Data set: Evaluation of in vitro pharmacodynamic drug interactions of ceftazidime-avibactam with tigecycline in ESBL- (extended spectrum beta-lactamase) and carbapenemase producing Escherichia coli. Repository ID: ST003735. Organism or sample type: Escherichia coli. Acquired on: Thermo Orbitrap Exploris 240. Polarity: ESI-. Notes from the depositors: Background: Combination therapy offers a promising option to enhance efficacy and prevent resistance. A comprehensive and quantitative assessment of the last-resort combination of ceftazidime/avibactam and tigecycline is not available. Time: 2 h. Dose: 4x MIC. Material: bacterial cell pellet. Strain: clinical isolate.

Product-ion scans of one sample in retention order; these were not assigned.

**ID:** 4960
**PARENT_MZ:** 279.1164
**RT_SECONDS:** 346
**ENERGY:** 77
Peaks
59.0140, 182
79.0183, 150
137.1049, 999
182.8493, 175
279.1199, 180

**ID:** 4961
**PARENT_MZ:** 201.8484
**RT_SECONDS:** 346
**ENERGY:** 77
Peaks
59.0139, 999
60.0173, 135
61.9884, 664

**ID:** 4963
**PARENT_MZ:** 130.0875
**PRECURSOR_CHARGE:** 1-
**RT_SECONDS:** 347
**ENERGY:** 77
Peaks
56.5064, 10
130.0876, 999

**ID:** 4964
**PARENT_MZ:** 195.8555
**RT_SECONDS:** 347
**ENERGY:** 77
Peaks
55.3991, 34
61.9885, 999
76.0883, 31
94.6922, 29

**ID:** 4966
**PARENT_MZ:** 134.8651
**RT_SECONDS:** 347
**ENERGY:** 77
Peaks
45.5923, 23
48.6189, 20
55.9443, 21
60.3879, 21
134.8656, 999

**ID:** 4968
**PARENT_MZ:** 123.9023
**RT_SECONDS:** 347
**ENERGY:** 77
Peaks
49.1649, 82
50.8212, 62
53.1264, 67
123.9023, 999

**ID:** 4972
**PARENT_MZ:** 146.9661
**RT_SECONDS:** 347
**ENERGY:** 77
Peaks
45.9935, 38
61.9885, 999

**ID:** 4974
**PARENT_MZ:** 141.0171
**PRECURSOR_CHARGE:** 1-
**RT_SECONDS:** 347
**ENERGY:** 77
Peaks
59.0140, 999

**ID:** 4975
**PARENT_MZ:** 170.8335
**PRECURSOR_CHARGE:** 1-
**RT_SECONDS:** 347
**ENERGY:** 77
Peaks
43.1523, 47
44.1538, 47
54.1369, 60
85.4678, 59
122.8669, 52
170.8337, 999

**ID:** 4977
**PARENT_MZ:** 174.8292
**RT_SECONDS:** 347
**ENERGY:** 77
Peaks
62.8588, 304
68.6984, 255
73.9244, 272
101.8373, 269
114.0634, 269
125.4428, 268
127.2174, 283
134.7414, 277
159.4700, 279
164.6598, 290
174.8291, 999

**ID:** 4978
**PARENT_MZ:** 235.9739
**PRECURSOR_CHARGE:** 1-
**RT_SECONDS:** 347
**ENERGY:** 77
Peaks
59.0139, 999
87.4426, 69
152.9580, 74
204.9764, 62

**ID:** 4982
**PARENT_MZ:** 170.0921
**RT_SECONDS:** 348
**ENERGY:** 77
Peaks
72.0091, 476
109.0758, 159
153.0655, 999
170.0921, 643

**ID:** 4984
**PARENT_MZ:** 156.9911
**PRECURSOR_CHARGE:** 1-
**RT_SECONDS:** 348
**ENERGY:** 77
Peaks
59.0140, 999
71.8372, 79
112.9225, 68

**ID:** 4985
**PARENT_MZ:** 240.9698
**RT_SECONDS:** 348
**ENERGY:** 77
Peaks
59.0139, 999
82.1090, 105
117.0233, 96

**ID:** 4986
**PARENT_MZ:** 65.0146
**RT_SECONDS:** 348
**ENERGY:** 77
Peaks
65.0147, 999

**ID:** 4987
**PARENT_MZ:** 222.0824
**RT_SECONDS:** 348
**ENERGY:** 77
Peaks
61.9884, 999
108.2696, 105
109.0035, 108
110.4217, 103
123.9025, 395

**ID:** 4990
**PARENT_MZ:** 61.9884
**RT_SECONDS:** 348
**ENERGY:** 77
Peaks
45.9935, 62
61.9885, 999

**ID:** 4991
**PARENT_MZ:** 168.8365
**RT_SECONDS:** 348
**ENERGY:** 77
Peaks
65.2600, 139
72.7738, 178
168.8364, 999

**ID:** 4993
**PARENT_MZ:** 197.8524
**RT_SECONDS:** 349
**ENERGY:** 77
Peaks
61.9885, 999
72.7402, 73
83.8954, 67
125.0580, 68
152.2784, 76

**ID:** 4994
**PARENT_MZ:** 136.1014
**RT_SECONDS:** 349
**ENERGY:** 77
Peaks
45.6557, 77
51.7944, 72
67.3026, 66
136.1004, 999

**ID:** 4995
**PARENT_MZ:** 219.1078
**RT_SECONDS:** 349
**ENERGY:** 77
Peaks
59.0140, 105
91.7724, 68
94.2128, 72
94.2254, 92
94.2327, 70
115.5072, 66
117.1529, 68
137.1049, 999

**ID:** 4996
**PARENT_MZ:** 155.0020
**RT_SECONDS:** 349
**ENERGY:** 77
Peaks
48.9715, 566
66.0315, 520
111.0198, 999

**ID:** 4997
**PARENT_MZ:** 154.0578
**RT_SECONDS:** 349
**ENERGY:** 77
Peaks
45.0846, 82
47.9995, 999
57.2604, 75
66.0940, 85
74.6863, 89
78.4392, 88
113.1753, 76
115.8652, 73
143.2314, 80

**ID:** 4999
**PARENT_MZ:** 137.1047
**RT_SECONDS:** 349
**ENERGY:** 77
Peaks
46.0016, 6
137.1048, 999

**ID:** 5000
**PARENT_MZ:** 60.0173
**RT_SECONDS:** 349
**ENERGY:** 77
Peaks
60.0173, 999

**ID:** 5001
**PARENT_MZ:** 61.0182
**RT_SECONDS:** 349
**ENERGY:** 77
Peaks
61.0182, 999

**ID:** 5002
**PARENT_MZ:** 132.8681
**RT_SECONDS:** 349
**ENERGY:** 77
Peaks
41.4598, 20
47.8240, 19
48.2455, 22
132.8681, 999

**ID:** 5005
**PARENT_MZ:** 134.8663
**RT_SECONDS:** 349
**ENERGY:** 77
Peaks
42.7349, 30
134.8656, 999

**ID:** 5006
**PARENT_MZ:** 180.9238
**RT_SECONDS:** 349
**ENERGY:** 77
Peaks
65.9829, 214
83.0253, 999
112.9233, 236

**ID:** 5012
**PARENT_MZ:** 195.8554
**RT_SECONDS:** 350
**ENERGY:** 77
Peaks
47.9540, 208
51.2253, 230
55.8601, 213
59.5734, 213
61.9884, 999
70.8307, 199

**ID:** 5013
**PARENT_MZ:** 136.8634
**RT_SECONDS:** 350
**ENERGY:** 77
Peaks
136.8632, 67
137.0771, 11
137.1047, 999
137.1483, 5

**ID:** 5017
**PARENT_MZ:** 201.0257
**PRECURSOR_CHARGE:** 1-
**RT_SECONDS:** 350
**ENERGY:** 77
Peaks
59.0139, 999
157.0358, 61
201.0257, 91

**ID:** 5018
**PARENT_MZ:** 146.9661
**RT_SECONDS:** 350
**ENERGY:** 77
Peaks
45.9936, 39
61.9885, 999
71.0504, 31

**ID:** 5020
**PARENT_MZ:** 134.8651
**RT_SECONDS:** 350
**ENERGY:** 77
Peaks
40.9286, 18
41.3638, 18
44.3039, 20
46.9390, 20
50.3690, 20
68.3772, 22
134.8656, 999

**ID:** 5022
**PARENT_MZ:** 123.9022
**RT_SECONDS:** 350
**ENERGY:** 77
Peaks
60.9277, 61
123.9024, 999

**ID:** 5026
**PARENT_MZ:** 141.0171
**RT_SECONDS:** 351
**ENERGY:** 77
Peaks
59.0139, 999

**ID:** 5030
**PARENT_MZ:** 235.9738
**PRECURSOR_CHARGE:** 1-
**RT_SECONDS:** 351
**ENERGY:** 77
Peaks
59.0139, 999
78.2085, 61
91.2215, 75
180.9918, 67
185.4646, 59
220.6622, 60
220.6959, 68

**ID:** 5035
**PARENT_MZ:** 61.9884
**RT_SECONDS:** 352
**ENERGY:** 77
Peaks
45.9935, 66
61.9885, 999

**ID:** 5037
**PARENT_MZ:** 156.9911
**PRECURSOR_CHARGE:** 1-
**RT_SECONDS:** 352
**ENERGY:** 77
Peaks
41.3667, 55
51.1163, 65
51.1614, 64
56.5394, 81
59.0140, 999
79.4680, 57
126.6834, 55

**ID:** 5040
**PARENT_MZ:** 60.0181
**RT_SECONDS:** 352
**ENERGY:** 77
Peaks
60.0173, 999
